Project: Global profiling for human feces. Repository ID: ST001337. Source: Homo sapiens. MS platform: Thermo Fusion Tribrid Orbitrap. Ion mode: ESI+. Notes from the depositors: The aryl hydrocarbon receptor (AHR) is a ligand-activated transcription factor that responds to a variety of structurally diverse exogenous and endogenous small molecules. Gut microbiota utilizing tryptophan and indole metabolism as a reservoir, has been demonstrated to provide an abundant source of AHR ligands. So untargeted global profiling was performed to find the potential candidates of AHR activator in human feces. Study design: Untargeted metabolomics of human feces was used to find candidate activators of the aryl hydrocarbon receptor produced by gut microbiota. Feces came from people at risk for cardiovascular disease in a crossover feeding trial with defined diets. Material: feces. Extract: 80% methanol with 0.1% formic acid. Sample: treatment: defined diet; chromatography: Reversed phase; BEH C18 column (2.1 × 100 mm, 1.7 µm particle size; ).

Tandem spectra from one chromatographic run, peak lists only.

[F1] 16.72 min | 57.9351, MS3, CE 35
51.1787 55 / 51.7289 41 / 53.5638 46 / 53.9736 48 / 54.4976 41 /
54.5461 47 / 55.9863 38 / 57.9353 100

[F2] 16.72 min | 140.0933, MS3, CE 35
62.7381 71 / 86.6160 77 / 140.0945 100

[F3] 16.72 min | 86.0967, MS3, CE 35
51.4841 93 / 59.2440 87 / 60.3058 95 / 74.3652 100 / 81.4385 95

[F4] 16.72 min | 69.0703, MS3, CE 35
54.8269 69 / 56.8292 72 / 56.8369 82 / 57.7603 68 / 60.9907 69 /
62.4046 76 / 62.8364 81 / 64.5370 74 / 65.3829 100 / 67.2498 70

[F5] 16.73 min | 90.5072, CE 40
56.9651 25 / 57.9351 100 / 72.0811 51

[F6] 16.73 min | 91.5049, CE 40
59.9305 100 / 78.3899 23

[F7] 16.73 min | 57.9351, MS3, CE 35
52.3915 100 / 52.8364 89 / 55.9260 96

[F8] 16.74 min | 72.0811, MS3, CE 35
50.3766 71 / 50.5879 85 / 50.7024 89 / 51.2983 90 / 52.4116 84 /
53.4349 100 / 63.9462 77 / 66.0884 81 / 67.2128 76 / 70.2135 81

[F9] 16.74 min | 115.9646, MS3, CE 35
56.3017 100 / 113.4945 97

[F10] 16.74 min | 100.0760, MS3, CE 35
56.0500 28 / 100.0763 100

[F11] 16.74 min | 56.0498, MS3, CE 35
52.9401 81 / 53.7212 100 / 56.0501 87

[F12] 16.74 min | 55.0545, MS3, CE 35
50.2366 85 / 50.8277 100 / 51.2284 91 / 51.9884 86 / 52.0286 89

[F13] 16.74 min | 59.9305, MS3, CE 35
50.0917 85 / 51.6199 84 / 53.3004 82 / 54.1962 83 / 58.0704 100

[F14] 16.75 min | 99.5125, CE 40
54.0701 92 / 90.0786 100

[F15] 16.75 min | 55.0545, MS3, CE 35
52.6439 100 / 52.7342 88

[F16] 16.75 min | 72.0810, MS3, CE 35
55.0546 32 / 64.6692 24 / 72.0812 100

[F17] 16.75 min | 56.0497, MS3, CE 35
51.2574 100 / 51.4222 77 / 52.5631 94 / 52.9948 88 / 56.0504 90

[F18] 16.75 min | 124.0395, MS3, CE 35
65.6913 11 / 66.5622 9 / 74.4060 11 / 78.0344 36 / 80.0498 45 /
83.0601 15 / 96.0443 12 / 124.0394 100

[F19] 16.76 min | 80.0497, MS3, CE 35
53.0390 13 / 66.8759 4 / 80.0497 100

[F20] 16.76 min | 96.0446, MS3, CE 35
50.5004 9 / 50.5784 7 / 59.8716 7 / 60.3230 8 / 65.3676 10 /
68.0496 9 / 78.0345 16 / 93.6015 9 / 96.0446 100

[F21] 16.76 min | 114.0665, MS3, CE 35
50.9183 100 / 82.6480 91 / 101.0277 88

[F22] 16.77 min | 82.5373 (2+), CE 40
117.4065 100 / 142.8157 93

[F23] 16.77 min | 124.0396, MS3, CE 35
78.0343 23 / 80.0497 44 / 124.0395 100

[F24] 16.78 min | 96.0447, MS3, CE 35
71.8127 9 / 78.0343 29 / 96.0444 100

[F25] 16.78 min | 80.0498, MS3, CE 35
51.9167 4 / 53.0391 14 / 80.0497 100

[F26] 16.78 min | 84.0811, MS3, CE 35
55.0547 8 / 56.0497 64 / 67.0545 5 / 84.0811 100

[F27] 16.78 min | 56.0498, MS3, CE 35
52.4090 100

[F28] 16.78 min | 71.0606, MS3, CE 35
55.0297 33 / 56.0374 46 / 56.8090 33 / 71.0608 100

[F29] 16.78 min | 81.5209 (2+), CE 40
53.0389 14 / 56.9651 100 / 57.4035 6 / 73.4575 6 / 76.5155 38 /
79.0546 10 / 85.5208 23 / 88.0235 22 / 97.0291 11 / 99.3921 9

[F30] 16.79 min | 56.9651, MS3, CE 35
52.7442 63 / 54.2312 74 / 56.9652 100

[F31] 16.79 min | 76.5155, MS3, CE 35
51.1161 88 / 53.3085 72 / 53.7291 80 / 55.8973 82 / 58.7361 88 /
58.8614 92 / 62.9422 100 / 65.6393 83 / 66.3877 88 / 67.3656 80

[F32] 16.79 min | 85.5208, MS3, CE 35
52.3814 88 / 53.3841 100 / 53.9360 98 / 54.7068 95 / 55.4868 93 /
61.3680 89 / 63.5008 92 / 68.2598 96 / 72.1793 88 / 83.3321 98

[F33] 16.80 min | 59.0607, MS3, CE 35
50.9824 75 / 51.3543 82 / 52.5155 100 / 52.6310 98 / 53.6175 80

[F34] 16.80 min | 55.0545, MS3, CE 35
50.2480 100 / 51.0112 87 / 51.2916 94

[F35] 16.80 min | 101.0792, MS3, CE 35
52.3369 73 / 76.8780 100 / 96.8123 73

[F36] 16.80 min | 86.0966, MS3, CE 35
51.9114 90 / 52.6046 91 / 53.9786 87 / 55.4598 88 / 59.5397 83 /
62.5589 84 / 62.7127 100 / 63.8047 80 / 72.9355 91 / 83.3028 81

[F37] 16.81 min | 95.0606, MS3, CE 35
54.0342 30 / 61.9641 10 / 68.0501 20 / 80.9566 10 / 85.0081 11 /
95.0605 100

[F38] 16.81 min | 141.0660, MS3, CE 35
54.3482 51 / 95.0612 73 / 99.0471 56 / 100.2196 57 / 132.1222 56 /
141.0659 100

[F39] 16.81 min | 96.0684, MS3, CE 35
54.0342 74 / 68.0498 100 / 69.8421 35 / 96.0684 42

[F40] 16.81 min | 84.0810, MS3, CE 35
55.0035 100

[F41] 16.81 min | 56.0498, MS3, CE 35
50.9697 100 / 51.1993 100 / 53.1428 89 / 54.0511 87

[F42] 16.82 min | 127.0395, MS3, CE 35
53.0389 27 / 127.0394 100

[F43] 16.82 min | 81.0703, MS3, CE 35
62.9456 100

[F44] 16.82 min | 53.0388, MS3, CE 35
51.9834 100

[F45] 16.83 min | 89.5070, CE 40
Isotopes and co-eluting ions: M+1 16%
60.7335 24 / 69.5947 23 / 71.9406 46 / 72.0810 80 / 72.9374 100

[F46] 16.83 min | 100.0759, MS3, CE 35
53.0514 14 / 56.0500 35 / 89.9566 12 / 100.0756 100

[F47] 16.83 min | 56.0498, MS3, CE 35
50.0961 52 / 50.5082 47 / 51.5484 52 / 51.5551 55 / 56.0500 100

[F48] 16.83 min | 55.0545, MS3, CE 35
50.4190 96 / 50.5678 96 / 51.9738 100 / 52.7787 96

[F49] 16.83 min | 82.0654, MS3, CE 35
53.9127 75 / 55.0552 90 / 62.4560 100

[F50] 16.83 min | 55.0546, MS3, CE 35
52.8856 100 / 53.4983 81

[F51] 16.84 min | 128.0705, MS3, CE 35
95.3145 100 / 111.1257 94

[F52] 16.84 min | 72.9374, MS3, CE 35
50.4034 73 / 50.9362 74 / 53.4987 100 / 55.9109 83 / 62.5807 77 /
64.8258 83 / 66.1940 81 / 66.6197 81 / 67.5719 88 / 69.6570 75

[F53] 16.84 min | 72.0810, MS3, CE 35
51.5803 87 / 52.5833 79 / 53.7864 87 / 56.2951 100 / 60.1277 82 /
63.8226 84 / 65.1299 79 / 68.6239 79 / 69.0075 83 / 69.8452 86

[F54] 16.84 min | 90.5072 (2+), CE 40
56.9652 29 / 57.9351 95 / 72.0810 100 / 74.9380 20 / 97.0098 25 /
106.0151 24 / 115.9642 65 / 116.9722 63 / 133.9750 23 / 178.2839 16

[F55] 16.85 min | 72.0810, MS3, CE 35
50.5935 75 / 50.7612 68 / 56.2574 68 / 56.5261 100 / 58.1222 66 /
62.2628 75 / 63.1482 75 / 63.5274 64 / 67.0047 79 / 67.1201 75

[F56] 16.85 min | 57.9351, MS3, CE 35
55.1713 100 / 55.1774 74 / 55.4898 85 / 55.5731 70 / 56.0948 95

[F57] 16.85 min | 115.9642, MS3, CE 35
62.2850 100 / 74.9378 84

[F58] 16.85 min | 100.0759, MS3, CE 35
56.0498 30 / 77.8256 17 / 100.0760 100

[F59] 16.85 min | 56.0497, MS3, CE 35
50.3967 65 / 50.8281 60 / 50.9608 66 / 51.9558 62 / 54.3662 73 /
56.0498 100

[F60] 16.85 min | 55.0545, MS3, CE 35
50.7814 79 / 51.7989 88 / 52.2865 79 / 52.6220 100 / 53.4803 74

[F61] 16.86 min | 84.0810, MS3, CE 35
55.0545 5 / 56.0497 62 / 57.1965 4 / 67.0544 6 / 84.0809 100

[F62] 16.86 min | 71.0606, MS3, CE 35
55.0293 49 / 56.0375 62 / 61.8096 31 / 71.0605 100

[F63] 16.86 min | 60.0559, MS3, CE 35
52.0008 86 / 53.0752 77 / 55.3828 100 / 58.1058 92

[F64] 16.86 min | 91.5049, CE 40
59.1020 22 / 59.9304 100 / 62.5974 21 / 84.1115 21 / 85.6841 20

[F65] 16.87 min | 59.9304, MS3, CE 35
50.9743 100 / 51.1031 82 / 52.5953 92 / 54.1489 88 / 56.9667 92 /
57.8911 89

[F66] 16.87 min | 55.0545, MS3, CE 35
50.3159 92 / 51.0667 100 / 52.9254 79 / 53.2541 95

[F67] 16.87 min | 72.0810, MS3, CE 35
55.0546 37 / 57.0576 38 / 62.9285 25 / 72.0813 100

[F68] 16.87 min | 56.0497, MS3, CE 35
50.4387 65 / 51.5120 82 / 53.2919 66 / 53.6816 64 / 56.0499 100

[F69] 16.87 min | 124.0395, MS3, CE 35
59.0681 9 / 69.1419 11 / 78.0339 24 / 80.0496 46 / 97.9597 10 /
124.0392 100

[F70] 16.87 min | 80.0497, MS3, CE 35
53.0389 19 / 64.7076 5 / 80.0497 100

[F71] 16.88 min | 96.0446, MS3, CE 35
68.0497 10 / 78.0337 22 / 96.0448 100

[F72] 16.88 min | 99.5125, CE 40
50.8537 93 / 51.0900 74 / 53.3760 85 / 59.1364 86 / 60.4474 100 /
64.1773 86

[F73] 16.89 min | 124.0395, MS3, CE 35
78.0344 22 / 80.0499 42 / 96.0451 12 / 117.5821 9 / 124.0395 100

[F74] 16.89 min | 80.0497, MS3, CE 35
51.1351 4 / 53.0391 11 / 69.0920 4 / 73.0975 4 / 80.0497 100

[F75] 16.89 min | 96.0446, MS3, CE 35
52.2621 8 / 62.1350 9 / 68.0494 14 / 78.0337 17 / 96.0446 100

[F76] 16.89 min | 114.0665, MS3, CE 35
80.0017 94 / 112.4588 100

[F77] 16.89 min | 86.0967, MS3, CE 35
53.1558 91 / 56.1234 88 / 56.7820 100 / 58.6124 92 / 59.6229 96 /
60.7631 95 / 68.3303 91 / 74.6859 95 / 79.5792 96 / 82.1791 94

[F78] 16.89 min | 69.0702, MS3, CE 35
50.0625 100

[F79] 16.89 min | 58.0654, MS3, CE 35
56.3886 100

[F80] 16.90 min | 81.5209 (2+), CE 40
50.8209 5 / 53.0390 9 / 56.9651 100 / 76.5155 41 / 79.0543 9 /
79.3928 5 / 85.5207 22 / 88.0237 24

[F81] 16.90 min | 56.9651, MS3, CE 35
55.0038 38 / 56.9650 100

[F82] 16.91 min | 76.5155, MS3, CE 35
54.4231 97 / 62.3120 100 / 65.1272 94 / 67.9728 94

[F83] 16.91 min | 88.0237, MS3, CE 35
54.7659 93 / 58.5641 91 / 66.2804 100 / 66.4099 86 / 70.5174 89 /
70.9264 91 / 71.0505 93 / 74.7869 100 / 79.3425 93 / 83.0243 86

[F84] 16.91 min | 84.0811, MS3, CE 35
55.0548 9 / 56.0496 50 / 78.1908 4 / 82.0661 4 / 84.0810 100

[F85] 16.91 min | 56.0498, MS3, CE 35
53.1326 78 / 53.7409 76 / 56.0491 100

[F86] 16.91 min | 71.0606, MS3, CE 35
55.0295 48 / 56.0375 40 / 71.0609 100

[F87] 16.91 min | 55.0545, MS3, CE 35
51.4251 93 / 51.6018 88 / 51.7297 100 / 52.6889 95

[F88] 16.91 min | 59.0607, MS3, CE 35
50.3766 86 / 50.8297 95 / 51.6748 83 / 52.1053 78 / 53.2569 74 /
53.5345 85 / 53.7947 88 / 54.8895 95 / 57.5087 100

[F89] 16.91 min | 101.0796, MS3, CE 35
50.8004 81 / 52.5367 81 / 54.3246 87 / 56.5964 77 / 63.9328 100 /
67.7873 92 / 70.8250 79 / 76.8368 82 / 79.2269 76 / 82.5431 82

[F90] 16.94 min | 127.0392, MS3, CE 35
52.7669 29 / 81.1013 37 / 127.0394 100

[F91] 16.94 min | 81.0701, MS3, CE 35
55.5807 97 / 61.7847 90 / 63.0241 99 / 63.5698 89 / 64.3231 88 /
65.4325 92 / 70.4055 92 / 71.8396 92 / 73.0297 94 / 77.5468 100

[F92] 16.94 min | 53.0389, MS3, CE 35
51.0233 100

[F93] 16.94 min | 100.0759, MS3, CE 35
56.0499 33 / 65.4981 16 / 66.1976 14 / 82.8243 14 / 89.5312 15 /
100.0755 100

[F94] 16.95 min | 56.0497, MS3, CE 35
53.3029 88 / 56.0502 100

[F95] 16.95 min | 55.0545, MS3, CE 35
50.1753 91 / 51.1966 98 / 51.3129 84 / 52.4926 90 / 53.4150 79 /
53.4284 100

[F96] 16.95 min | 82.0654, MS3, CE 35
55.0549 100 / 55.3989 100 / 72.3693 84

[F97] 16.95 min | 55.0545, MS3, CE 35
50.8900 100

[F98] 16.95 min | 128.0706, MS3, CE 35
51.9443 94 / 52.3930 98 / 67.9595 89 / 73.2967 94 / 78.2911 94 /
87.8123 100 / 97.4801 89 / 108.1397 94 / 117.9332 87 / 126.0312 91

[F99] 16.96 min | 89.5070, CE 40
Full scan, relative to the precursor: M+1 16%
71.9406 49 / 72.0812 90 / 72.9374 100 / 86.0148 32

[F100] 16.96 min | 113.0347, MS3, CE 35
50.3186 90 / 56.0982 90 / 57.6277 89 / 82.8522 96 / 85.7698 89 /
89.8722 91 / 90.7342 100 / 97.2472 96 / 97.8154 91 / 104.3910 91
